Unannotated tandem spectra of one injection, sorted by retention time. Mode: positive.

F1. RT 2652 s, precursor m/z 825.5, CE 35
data <- data.frame(MZ = c(807.6, 534.5, 686.8, 532.4, 533.3, 725.6, 789.4, 363.5, 760.5, 695.5, 794.0, 240.0, 431.3, 535.5),
  ab = c(10000, 7852, 7427, 5869, 5400, 3579, 2815, 2385, 2372, 2133, 1985, 1161, 952, 941))

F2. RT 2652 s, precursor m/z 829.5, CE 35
data <- data.frame(MZ = c(505.1, 565.2, 537.2, 533.3, 745.3, 667.3, 347.3, 481.2, 687.3, 506.3),
  ab = c(10000, 4463, 2097, 1193, 577, 387, 308, 246, 226, 204))

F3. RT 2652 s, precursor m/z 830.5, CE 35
data <- data.frame(MZ = c(505.2, 565.2, 506.3, 537.2, 566.2, 533.2, 538.2, 745.3, 347.3, 746.4, 534.3, 667.4),
  ab = c(10000, 4119, 3955, 2065, 1960, 1404, 1028, 393, 369, 353, 338, 311))

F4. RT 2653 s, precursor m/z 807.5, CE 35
data <- data.frame(MZ = c(645.6, 565.4, 651.3, 483.3, 679.0, 649.4, 613.5, 430.4, 747.5, 738.4, 629.3, 789.3, 465.3, 514.5),
  ab = c(10000, 7979, 5610, 3806, 3406, 3325, 3042, 2651, 2568, 2384, 2372, 2345, 2327, 2222))

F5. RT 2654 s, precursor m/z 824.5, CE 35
data <- data.frame(MZ = c(613.1, 595.4, 645.0, 531.3, 627.4, 775.0, 757.2, 643.9, 533.3, 788.9, 747.4, 594.8, 321.1),
  ab = c(10000, 2771, 2024, 936, 794, 635, 524, 392, 346, 279, 229, 229, 220))

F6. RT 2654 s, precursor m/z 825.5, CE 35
data <- data.frame(MZ = c(533.4, 572.4, 532.3, 534.4, 571.8, 807.7, 535.6, 494.4, 658.4, 530.9, 758.8, 495.6, 535.0, 713.3),
  ab = c(10000, 6187, 4402, 4314, 4150, 3999, 3325, 2998, 1896, 1824, 1743, 1537, 1455, 1342))

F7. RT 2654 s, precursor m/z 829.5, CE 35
data <- data.frame(MZ = c(505.2, 537.2, 565.3, 533.3, 745.4, 667.3, 347.1, 506.3, 687.3, 481.3, 453.1),
  ab = c(10000, 6372, 4365, 4180, 847, 591, 393, 385, 300, 261, 256))

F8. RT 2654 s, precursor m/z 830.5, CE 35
data <- data.frame(MZ = c(505.2, 537.3, 565.2, 533.3, 506.2, 538.3, 566.3, 534.3, 745.3, 667.4, 347.2, 746.3, 453.2),
  ab = c(10000, 7061, 4329, 4138, 2421, 1564, 1182, 862, 632, 490, 340, 287, 271))

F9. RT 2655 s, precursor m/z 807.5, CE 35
data <- data.frame(MZ = c(687.4, 789.1, 565.2, 645.5, 747.8, 770.1, 688.4, 403.9, 709.3, 757.4, 559.2, 359.2, 703.4, 773.7),
  ab = c(10000, 6553, 4861, 4399, 4233, 3894, 3774, 3455, 3030, 2910, 2876, 2122, 2118, 2068))

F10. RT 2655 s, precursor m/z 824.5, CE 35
data <- data.frame(MZ = c(531.2, 534.2, 533.3, 702.3, 582.6, 572.3, 532.3, 370.4, 806.2, 256.2, 770.4, 815.0, 354.4, 494.4),
  ab = c(10000, 5513, 4004, 2930, 2161, 1821, 1772, 1569, 1525, 1492, 1470, 1241, 1176, 1089))

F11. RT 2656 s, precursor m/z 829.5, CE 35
data <- data.frame(MZ = c(537.2, 505.3, 533.3, 565.3, 745.3, 667.4, 453.2, 534.2, 538.2, 319.2),
  ab = c(10000, 6274, 6191, 2274, 1122, 512, 453, 261, 247, 238))

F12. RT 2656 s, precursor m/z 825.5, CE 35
data <- data.frame(MZ = c(533.4, 751.4, 748.1, 808.4, 532.4, 653.4, 663.4, 620.4, 232.9, 495.0, 709.6, 543.2, 541.9, 545.4),
  ab = c(10000, 9155, 3601, 3416, 2832, 2646, 2617, 2539, 2369, 2284, 1747, 1686, 1599, 1541))

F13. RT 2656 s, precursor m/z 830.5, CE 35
data <- data.frame(MZ = c(537.3, 533.2, 505.2, 538.3, 565.2, 534.2, 506.2, 745.3, 566.3, 453.1, 667.4, 668.4, 746.3),
  ab = c(10000, 5840, 4312, 2477, 1952, 1765, 966, 649, 643, 475, 400, 273, 245))

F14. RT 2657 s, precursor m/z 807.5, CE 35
data <- data.frame(MZ = c(687.6, 515.3, 753.6, 565.4, 645.4, 405.3, 707.3, 497.2, 569.5, 622.4, 662.5, 463.6, 265.3, 807.8),
  ab = c(10000, 7637, 6455, 5532, 5244, 3740, 3726, 3640, 2539, 2391, 2219, 2164, 2163, 2012))

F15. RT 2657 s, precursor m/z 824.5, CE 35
data <- data.frame(MZ = c(533.1, 534.2, 532.1, 683.5, 571.4, 795.9, 493.1, 682.2, 705.8, 273.4, 737.4, 796.6, 572.4, 806.4),
  ab = c(10000, 9385, 6436, 5273, 4680, 3540, 1965, 1866, 1493, 1165, 923, 917, 913, 876))

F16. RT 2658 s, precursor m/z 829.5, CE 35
data <- data.frame(MZ = c(537.2, 533.2, 505.3, 565.3, 745.3, 453.2, 667.4, 538.3),
  ab = c(10000, 6187, 2349, 1063, 841, 593, 446, 279))

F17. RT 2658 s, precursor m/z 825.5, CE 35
data <- data.frame(MZ = c(533.2, 807.5, 751.4, 752.1, 535.1, 755.5, 601.5, 493.5, 553.8, 614.2, 758.5, 485.3, 681.5, 577.4),
  ab = c(10000, 3794, 3315, 2710, 2189, 2101, 1670, 1514, 1405, 1172, 1070, 976, 974, 898))

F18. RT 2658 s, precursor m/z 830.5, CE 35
data <- data.frame(MZ = c(537.2, 533.2, 538.3, 534.2, 505.2, 565.2, 506.2, 453.2, 745.2, 746.3, 667.4, 566.3, 319.1),
  ab = c(10000, 6206, 4585, 2881, 1760, 877, 778, 554, 524, 451, 421, 300, 222))

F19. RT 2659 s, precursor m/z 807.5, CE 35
data <- data.frame(MZ = c(747.5, 594.7, 349.6, 483.2, 615.2, 663.3, 790.6, 763.1, 593.0, 293.1, 731.4, 528.5, 525.3, 321.1),
  ab = c(10000, 9023, 6680, 6602, 6216, 4614, 4365, 4304, 3840, 3828, 3604, 3369, 3066, 2944))

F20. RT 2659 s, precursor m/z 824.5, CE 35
data <- data.frame(MZ = c(534.2, 533.3, 623.4, 662.2, 532.5, 599.2, 493.1, 243.1, 293.6, 494.3, 572.2, 530.9, 571.2, 752.4),
  ab = c(10000, 5747, 2303, 2126, 1969, 1757, 1749, 1538, 1498, 1373, 1296, 1232, 1049, 1046))

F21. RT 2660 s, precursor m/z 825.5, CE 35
data <- data.frame(MZ = c(535.5, 532.3, 534.5, 755.7, 494.5, 495.5, 809.0, 752.0, 312.3, 369.4, 505.9, 610.0, 533.3, 441.3),
  ab = c(10000, 9053, 5122, 5059, 3162, 2786, 2676, 2595, 1278, 1208, 1092, 1082, 1021, 895))

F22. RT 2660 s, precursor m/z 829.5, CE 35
data <- data.frame(MZ = c(537.2, 533.3, 505.2, 565.4, 745.4, 667.5, 453.2, 319.3, 687.2, 534.4),
  ab = c(10000, 6157, 1483, 765, 652, 511, 487, 228, 205, 205))

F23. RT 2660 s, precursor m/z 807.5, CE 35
data <- data.frame(MZ = c(645.6, 687.5, 593.4, 737.2, 789.5, 725.1, 492.5, 613.5, 790.5, 321.2, 688.8, 520.3, 351.4, 565.2),
  ab = c(10000, 8994, 5278, 4990, 4221, 3577, 3503, 3367, 3311, 3047, 2947, 2688, 2451, 2294))

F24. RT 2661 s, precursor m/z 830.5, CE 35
data <- data.frame(MZ = c(537.3, 533.3, 538.3, 534.3, 505.2, 745.3, 565.2, 453.1, 506.2, 667.4, 746.3),
  ab = c(10000, 6128, 2847, 1710, 1238, 528, 503, 479, 385, 380, 322))

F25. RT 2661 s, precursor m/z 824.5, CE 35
data <- data.frame(MZ = c(534.3, 533.2, 532.2, 531.2, 662.6, 806.6, 369.3, 780.5, 243.0, 494.3, 572.1, 349.4, 667.6, 504.3),
  ab = c(10000, 5483, 5288, 3860, 871, 849, 729, 626, 452, 400, 396, 364, 331, 259))

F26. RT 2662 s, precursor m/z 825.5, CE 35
data <- data.frame(MZ = c(533.2, 535.3, 534.2, 730.4, 572.8, 713.5, 494.2, 370.5, 751.5, 614.4, 663.8, 673.3, 596.3, 417.3),
  ab = c(10000, 9863, 9614, 4082, 3879, 3132, 2625, 2433, 2126, 1793, 1665, 1534, 1497, 1488))

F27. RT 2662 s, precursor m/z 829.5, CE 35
data <- data.frame(MZ = c(537.2, 533.2, 505.2, 745.4, 453.1, 565.4, 538.2, 667.4, 534.2, 319.3),
  ab = c(10000, 6157, 1475, 624, 520, 489, 360, 359, 227, 226))

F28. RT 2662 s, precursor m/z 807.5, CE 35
data <- data.frame(MZ = c(687.6, 321.4, 525.0, 775.5, 483.2, 649.1, 344.3, 267.3, 794.7, 789.0, 349.0, 739.4, 338.3, 531.1),
  ab = c(10000, 4082, 3308, 2917, 2515, 2354, 2332, 1749, 1730, 1637, 1573, 1545, 1261, 1156))

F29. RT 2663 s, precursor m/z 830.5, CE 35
data <- data.frame(MZ = c(537.3, 533.3, 538.2, 534.3, 505.2, 565.3, 745.3, 453.2, 667.4, 506.2, 746.3),
  ab = c(10000, 6074, 2537, 1600, 1342, 670, 531, 523, 321, 310, 265))

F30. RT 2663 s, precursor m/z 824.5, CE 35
data <- data.frame(MZ = c(534.3, 533.3, 532.4, 531.3, 662.5, 644.5, 239.3, 436.6, 494.3, 705.5, 582.7, 657.2, 430.4),
  ab = c(10000, 7573, 4209, 3235, 1137, 985, 531, 439, 349, 331, 281, 261, 219))

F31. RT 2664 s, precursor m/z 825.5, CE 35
data <- data.frame(MZ = c(533.3, 534.2, 535.3, 531.2, 446.1, 532.0, 343.1, 369.3, 444.5, 370.0, 640.4, 705.9, 543.5, 313.2),
  ab = c(10000, 4404, 4006, 1094, 997, 821, 707, 691, 465, 370, 351, 346, 279, 278))

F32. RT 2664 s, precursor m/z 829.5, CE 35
data <- data.frame(MZ = c(537.2, 533.2, 505.2, 565.3, 745.3, 453.1, 538.4, 667.4, 534.4),
  ab = c(10000, 5508, 1663, 645, 573, 451, 365, 346, 288))

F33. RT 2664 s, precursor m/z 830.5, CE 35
data <- data.frame(MZ = c(537.2, 533.3, 538.2, 534.3, 505.2, 565.2, 745.4, 506.3, 453.2, 667.3, 746.4, 566.3, 687.4),
  ab = c(10000, 6094, 3025, 1735, 1577, 722, 527, 491, 438, 313, 272, 242, 214))

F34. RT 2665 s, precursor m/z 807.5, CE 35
data <- data.frame(MZ = c(687.5, 747.6, 293.4, 483.2, 691.4, 543.5, 789.8, 471.2, 515.3, 481.2, 637.6, 266.4, 493.3, 613.0),
  ab = c(10000, 9834, 6895, 6523, 5874, 4624, 3860, 3718, 3538, 3491, 3250, 3027, 2649, 2639))

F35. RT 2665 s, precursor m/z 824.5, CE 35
data <- data.frame(MZ = c(534.3, 533.2, 532.2, 531.2, 661.9, 644.7, 555.2, 535.5, 316.2, 420.1, 514.4, 423.1, 311.1, 662.6),
  ab = c(10000, 7109, 6562, 2917, 656, 456, 397, 315, 284, 272, 268, 265, 263, 246))

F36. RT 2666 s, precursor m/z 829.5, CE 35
data <- data.frame(MZ = c(537.2, 533.3, 505.3, 565.3, 453.2, 745.4, 667.4, 687.4, 538.2),
  ab = c(10000, 5967, 1744, 775, 571, 539, 406, 224, 214))

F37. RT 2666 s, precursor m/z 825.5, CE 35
data <- data.frame(MZ = c(533.3, 534.2, 535.2, 532.1, 663.4, 808.8, 561.3, 781.5, 697.1, 658.2, 445.5, 517.3, 680.6, 724.9),
  ab = c(10000, 8062, 5024, 2371, 1010, 917, 874, 735, 690, 599, 591, 530, 482, 475))

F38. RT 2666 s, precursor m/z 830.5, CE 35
data <- data.frame(MZ = c(537.3, 533.3, 538.3, 505.2, 534.3, 565.2, 745.3, 506.2, 667.4, 453.2, 566.3, 746.3, 668.4, 319.3),
  ab = c(10000, 6118, 2347, 2152, 1473, 779, 645, 504, 487, 445, 294, 274, 223, 207))

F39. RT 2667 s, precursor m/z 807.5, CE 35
data <- data.frame(MZ = c(645.4, 553.4, 687.7, 720.3, 565.3, 728.2, 789.7, 709.4, 747.1, 775.3, 467.2, 329.2, 483.3, 665.6),
  ab = c(10000, 3828, 2494, 2419, 2094, 2020, 1864, 1630, 1544, 1427, 1415, 1377, 1368, 1355))

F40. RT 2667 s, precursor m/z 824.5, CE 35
data <- data.frame(MZ = c(533.3, 531.2, 534.3, 532.4, 613.2, 595.3, 627.3, 662.4, 643.9, 371.3, 644.9),
  ab = c(10000, 6113, 4480, 3291, 610, 334, 267, 210, 210, 206, 201))

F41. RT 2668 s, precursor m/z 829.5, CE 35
data <- data.frame(MZ = c(537.3, 533.3, 505.2, 565.2, 745.4, 667.4, 453.2, 319.3, 538.3, 534.4),
  ab = c(10000, 5781, 2186, 972, 679, 550, 427, 235, 225, 223))

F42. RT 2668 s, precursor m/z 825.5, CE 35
data <- data.frame(MZ = c(533.2, 534.2, 535.3, 532.2, 695.2, 613.8, 531.2, 737.6, 415.6, 315.1, 369.0, 517.4, 777.0, 614.4),
  ab = c(10000, 4160, 3862, 847, 839, 698, 638, 377, 321, 300, 299, 230, 225, 223))

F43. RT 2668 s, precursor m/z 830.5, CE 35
data <- data.frame(MZ = c(537.3, 533.2, 538.3, 505.3, 534.3, 565.3, 506.3, 745.3, 667.4, 453.3, 566.3, 746.3, 668.5),
  ab = c(10000, 5928, 3157, 2773, 2010, 1113, 865, 694, 552, 516, 402, 315, 215))

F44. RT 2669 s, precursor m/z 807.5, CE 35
data <- data.frame(MZ = c(645.3, 595.3, 687.4, 354.9, 538.5, 275.1, 565.2, 321.2, 615.1, 549.4, 527.3, 788.5, 771.5, 375.5),
  ab = c(10000, 2203, 1439, 1422, 1077, 1052, 1026, 958, 945, 922, 889, 880, 864, 851))

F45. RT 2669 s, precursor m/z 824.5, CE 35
data <- data.frame(MZ = c(533.3, 531.2, 534.2, 532.3, 613.1, 595.3, 627.5, 369.1, 644.9, 661.3),
  ab = c(10000, 5264, 4883, 2695, 1075, 900, 601, 428, 390, 236))

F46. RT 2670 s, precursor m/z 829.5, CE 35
data <- data.frame(MZ = c(537.2, 533.2, 505.2, 565.2, 745.3, 667.4, 453.3, 538.2, 534.3),
  ab = c(10000, 5967, 2805, 1364, 771, 637, 484, 342, 266))

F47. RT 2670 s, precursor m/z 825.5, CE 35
data <- data.frame(MZ = c(533.3, 535.3, 534.2, 532.5, 531.4, 807.1, 389.4, 596.4, 808.6, 738.1, 459.0, 528.5, 645.7, 561.3),
  ab = c(10000, 3818, 3352, 2656, 976, 740, 675, 591, 548, 519, 381, 340, 333, 316))

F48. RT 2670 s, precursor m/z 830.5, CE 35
data <- data.frame(MZ = c(537.2, 533.3, 538.2, 505.2, 534.3, 565.2, 506.3, 745.4, 667.4, 566.3, 453.2, 746.3, 668.4, 319.2),
  ab = c(10000, 6157, 4224, 2864, 2404, 1233, 1125, 695, 536, 505, 438, 431, 335, 299))

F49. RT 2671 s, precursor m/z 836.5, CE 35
data <- data.frame(MZ = c(818.4, 777.4, 423.4, 584.6, 493.1, 709.5, 511.3, 537.2, 539.5, 565.7, 674.5, 492.3, 640.4, 794.6),
  ab = c(10000, 9365, 8662, 6792, 6606, 6035, 5801, 5605, 4561, 4102, 3977, 3965, 3611, 3391))

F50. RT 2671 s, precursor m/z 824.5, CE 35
data <- data.frame(MZ = c(533.2, 531.2, 534.3, 532.3, 613.1, 595.3, 645.2, 627.3, 806.0, 572.5, 661.6, 757.3, 571.2, 775.2),
  ab = c(10000, 4858, 3440, 2256, 1539, 904, 718, 516, 450, 390, 363, 234, 228, 223))

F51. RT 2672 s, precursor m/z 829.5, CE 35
data <- data.frame(MZ = c(537.3, 533.2, 505.2, 565.3, 745.4, 667.3, 453.2, 538.4),
  ab = c(10000, 6172, 2932, 1266, 810, 754, 406, 335))

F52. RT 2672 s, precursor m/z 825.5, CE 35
data <- data.frame(MZ = c(533.2, 532.4, 534.3, 561.2, 535.3, 459.2, 751.9, 713.6, 389.2, 663.6, 806.9, 594.3, 737.6),
  ab = c(10000, 1626, 1534, 743, 659, 555, 484, 420, 371, 245, 240, 231, 201))

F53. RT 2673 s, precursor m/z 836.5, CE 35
data <- data.frame(MZ = c(818.5, 492.3, 491.2, 537.2, 777.4, 493.3, 539.3, 538.2, 511.3, 585.0, 634.3, 430.9, 706.0, 723.4),
  ab = c(10000, 8755, 8105, 7061, 6738, 6704, 5908, 5840, 5146, 4902, 3796, 3569, 3511, 3386))

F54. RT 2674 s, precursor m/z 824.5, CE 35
data <- data.frame(MZ = c(533.3, 531.3, 534.4, 532.3, 613.1, 595.3, 806.4, 627.1, 493.2, 661.4, 763.5, 429.6, 644.5, 553.9),
  ab = c(10000, 4053, 3701, 1805, 1545, 1460, 1030, 552, 530, 416, 334, 313, 303, 291))

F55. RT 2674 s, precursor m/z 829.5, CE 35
data <- data.frame(MZ = c(537.2, 533.2, 505.2, 565.4, 667.3, 745.3, 538.2, 534.2, 453.2, 799.3),
  ab = c(10000, 6191, 1572, 708, 613, 528, 384, 253, 243, 221))

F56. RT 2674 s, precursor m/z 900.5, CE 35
data <- data.frame(MZ = c(882.6, 842.4, 602.5, 607.3, 608.3, 600.5, 601.4, 815.4, 869.0, 599.6, 533.1, 761.5, 573.5, 797.3),
  ab = c(10000, 6416, 5654, 4290, 3860, 3770, 1803, 1725, 1652, 1523, 1514, 1412, 1359, 1331))

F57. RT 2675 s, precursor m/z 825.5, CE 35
data <- data.frame(MZ = c(533.2, 534.2, 663.1, 807.4, 737.3, 561.3, 459.3, 371.3, 681.0),
  ab = c(10000, 1114, 471, 339, 318, 294, 267, 258, 215))

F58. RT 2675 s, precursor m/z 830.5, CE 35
data <- data.frame(MZ = c(537.2, 533.3, 538.2, 534.2, 505.2, 565.2, 667.3, 506.2, 745.4, 319.1, 668.3),
  ab = c(10000, 6240, 2681, 1625, 1227, 601, 535, 300, 261, 239, 221))

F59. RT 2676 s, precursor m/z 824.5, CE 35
data <- data.frame(MZ = c(533.3, 531.1, 627.4, 532.3, 613.1, 595.3, 534.2, 644.9, 493.3, 571.3, 805.6, 617.0, 423.3, 459.2),
  ab = c(10000, 3613, 2277, 1738, 1615, 1521, 1453, 1011, 483, 440, 390, 386, 369, 366))

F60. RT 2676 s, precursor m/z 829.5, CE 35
data <- data.frame(MZ = c(537.2, 533.2, 505.2, 667.5, 745.3, 565.3, 538.2, 799.4, 534.4, 319.2, 507.3),
  ab = c(10000, 6694, 888, 601, 474, 365, 288, 288, 230, 227, 203))

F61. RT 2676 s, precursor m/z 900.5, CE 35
data <- data.frame(MZ = c(882.5, 602.6, 608.4, 505.2, 607.4, 534.3, 599.6, 883.6, 840.8, 788.6, 533.3, 601.3, 600.6, 842.4),
  ab = c(10000, 5234, 4189, 3862, 3416, 3013, 2781, 2170, 2103, 2069, 2014, 1758, 1696, 1464))

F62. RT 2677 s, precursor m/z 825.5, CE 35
data <- data.frame(MZ = c(533.3, 534.3, 561.3),
  ab = c(10000, 660, 233))

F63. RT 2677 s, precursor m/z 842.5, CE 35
data <- data.frame(MZ = c(549.2, 533.3, 550.2, 534.3, 551.3, 493.2, 547.3, 515.2, 597.3, 579.3),
  ab = c(10000, 5264, 3000, 1141, 492, 392, 370, 353, 301, 240))

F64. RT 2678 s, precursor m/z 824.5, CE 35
data <- data.frame(MZ = c(533.2, 627.4, 595.3, 534.2, 645.0, 531.3, 613.4, 459.3, 806.4, 612.7, 512.2, 493.3),
  ab = c(10000, 1965, 1316, 974, 831, 716, 688, 509, 451, 394, 372, 340))

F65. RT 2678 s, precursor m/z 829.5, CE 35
data <- data.frame(MZ = c(537.3, 533.2, 667.4, 505.3, 745.4, 565.3, 538.4, 534.3, 799.4, 319.3, 507.2),
  ab = c(10000, 7529, 490, 429, 337, 311, 294, 292, 249, 216, 214))

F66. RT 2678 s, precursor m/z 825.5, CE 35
data <- data.frame(MZ = c(533.2, 534.3, 663.3),
  ab = c(10000, 533, 222))

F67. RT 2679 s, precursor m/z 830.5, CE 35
data <- data.frame(MZ = c(537.2, 533.3, 538.2, 534.3, 667.4, 505.2, 799.3, 507.3, 745.2),
  ab = c(10000, 7134, 2773, 1842, 528, 459, 275, 243, 218))

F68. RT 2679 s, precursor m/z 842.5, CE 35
data <- data.frame(MZ = c(549.2, 533.3, 550.2, 534.3, 551.2, 493.2, 597.4, 579.5, 515.3, 547.3, 824.3, 679.4, 611.3, 629.1),
  ab = c(10000, 5386, 3657, 1672, 749, 741, 722, 696, 638, 632, 471, 334, 325, 309))

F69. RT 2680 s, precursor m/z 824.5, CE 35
data <- data.frame(MZ = c(533.2, 627.2, 531.4, 534.1, 595.2, 613.4, 644.9, 493.3, 561.3),
  ab = c(10000, 1003, 745, 599, 396, 392, 315, 254, 230))

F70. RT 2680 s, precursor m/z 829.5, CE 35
data <- data.frame(MZ = c(537.2, 533.2, 667.4, 534.2, 505.2, 745.3, 538.4, 319.2),
  ab = c(10000, 7163, 493, 356, 286, 282, 279, 230))

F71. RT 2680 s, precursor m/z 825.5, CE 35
data <- data.frame(MZ = c(533.2, 534.3),
  ab = c(10000, 705))

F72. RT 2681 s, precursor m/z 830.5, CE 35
data <- data.frame(MZ = c(537.2, 533.2, 538.2, 534.2, 667.4, 668.4, 505.2, 800.5, 319.2, 507.3),
  ab = c(10000, 7261, 3804, 3115, 491, 392, 349, 226, 219, 211))

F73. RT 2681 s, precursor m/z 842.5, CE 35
data <- data.frame(MZ = c(549.2, 533.3, 550.2, 534.2, 823.4, 551.3, 493.2, 579.4, 824.5, 515.4, 547.2, 597.4, 349.3, 381.3),
  ab = c(10000, 7402, 4065, 2935, 1111, 799, 770, 766, 701, 693, 596, 562, 344, 338))

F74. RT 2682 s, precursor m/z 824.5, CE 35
data <- data.frame(MZ = c(533.3, 627.3, 612.9, 595.5, 531.7, 511.3, 561.2),
  ab = c(10000, 743, 558, 268, 249, 220, 216))

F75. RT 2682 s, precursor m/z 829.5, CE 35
data <- data.frame(MZ = c(537.2, 533.2, 667.5, 538.4, 505.3, 507.3, 799.5, 319.1),
  ab = c(10000, 6821, 609, 358, 304, 284, 202, 201))

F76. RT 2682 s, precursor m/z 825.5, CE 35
data <- data.frame(MZ = c(533.3, 534.3),
  ab = c(10000, 429))

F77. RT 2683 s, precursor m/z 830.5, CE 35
data <- data.frame(MZ = c(537.2, 533.3, 538.2, 534.3, 667.3, 505.2, 668.3, 745.3, 507.3),
  ab = c(10000, 7583, 2766, 2000, 482, 361, 261, 240, 238))

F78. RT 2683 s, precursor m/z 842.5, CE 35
data <- data.frame(MZ = c(549.2, 533.3, 550.2, 534.3, 823.4, 824.4, 551.2, 797.4, 547.3, 493.2, 743.3, 521.3, 579.3, 515.1),
  ab = c(10000, 8154, 2852, 2025, 1804, 1338, 684, 430, 420, 400, 354, 346, 345, 326))

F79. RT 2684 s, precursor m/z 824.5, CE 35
data <- data.frame(MZ = c(533.2, 627.3, 477.2, 613.1, 644.8, 806.4),
  ab = c(10000, 503, 258, 253, 208, 205))

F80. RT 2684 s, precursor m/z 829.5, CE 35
data <- data.frame(MZ = c(537.2, 533.2, 667.4, 505.3, 799.5, 534.2, 538.3, 745.4, 319.2, 565.4, 507.3),
  ab = c(10000, 7471, 575, 431, 400, 367, 310, 295, 261, 259, 238))

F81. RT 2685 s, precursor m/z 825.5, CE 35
data <- data.frame(MZ = c(533.3, 534.2, 561.2),
  ab = c(10000, 421, 360))

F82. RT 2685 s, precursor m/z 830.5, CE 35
data <- data.frame(MZ = c(537.2, 533.3, 538.2, 534.2, 667.4, 505.2, 668.3, 745.3, 507.3, 319.2, 799.5),
  ab = c(10000, 6636, 2590, 2200, 435, 428, 259, 251, 236, 223, 205))

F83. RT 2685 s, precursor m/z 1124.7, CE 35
data <- data.frame(MZ = c(1066.6, 1065.6, 1106.6, 1105.7, 995.6, 1038.6, 1096.6, 994.6),
  ab = c(10000, 5273, 2568, 1530, 751, 462, 438, 400))

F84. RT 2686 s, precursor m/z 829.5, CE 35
data <- data.frame(MZ = c(537.2, 533.3, 667.3, 505.3, 745.4, 534.4, 538.2, 799.4, 565.3, 507.4),
  ab = c(10000, 7441, 659, 538, 467, 384, 323, 293, 230, 212))

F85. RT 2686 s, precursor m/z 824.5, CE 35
data <- data.frame(MZ = c(533.3, 477.3, 561.4, 459.3, 315.2, 389.2, 663.3),
  ab = c(10000, 721, 692, 398, 245, 213, 202))

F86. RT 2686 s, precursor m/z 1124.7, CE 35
data <- data.frame(MZ = c(1066.6, 1065.6, 1106.6, 1105.7, 995.5, 1096.6, 1038.6, 994.5),
  ab = c(10000, 3821, 2646, 915, 767, 428, 383, 363))

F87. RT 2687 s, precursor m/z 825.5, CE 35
data <- data.frame(MZ = c(533.2, 561.2, 534.3, 477.3, 459.2),
  ab = c(10000, 614, 598, 357, 202))

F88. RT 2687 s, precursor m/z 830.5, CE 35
data <- data.frame(MZ = c(537.3, 533.3, 538.3, 534.3, 505.2, 667.4, 565.2, 745.4, 507.4, 668.3, 797.5, 319.2),
  ab = c(10000, 7231, 2263, 1744, 785, 601, 402, 369, 317, 314, 256, 249))

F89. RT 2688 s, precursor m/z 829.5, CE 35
data <- data.frame(MZ = c(537.2, 533.2, 667.4, 505.3, 565.4, 745.3, 538.3, 797.3, 649.4, 534.3, 507.1),
  ab = c(10000, 7661, 811, 734, 561, 481, 367, 359, 272, 230, 219))

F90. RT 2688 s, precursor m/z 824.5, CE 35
data <- data.frame(MZ = c(533.3, 477.2, 561.3, 459.3, 389.3, 315.2, 605.3),
  ab = c(10000, 1322, 812, 784, 394, 251, 202))

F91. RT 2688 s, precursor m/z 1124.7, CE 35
data <- data.frame(MZ = c(1066.6, 1065.6, 1106.6, 1105.6, 995.7, 994.6, 1038.6, 1096.8, 1037.6, 864.4, 1095.6),
  ab = c(10000, 5498, 2500, 1236, 717, 513, 466, 454, 235, 220, 202))

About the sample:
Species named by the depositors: Arabidopsis thaliana
MS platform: LTQ-FT (Thermo Fisher Scientific)
Run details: genotype: wild-type; organism: Arabidopsis thaliana; isolate: KDRI2022_SE20_AT0001
Project: Arabidopsis thaliana leaf metabolite analysis for a software test
Accession: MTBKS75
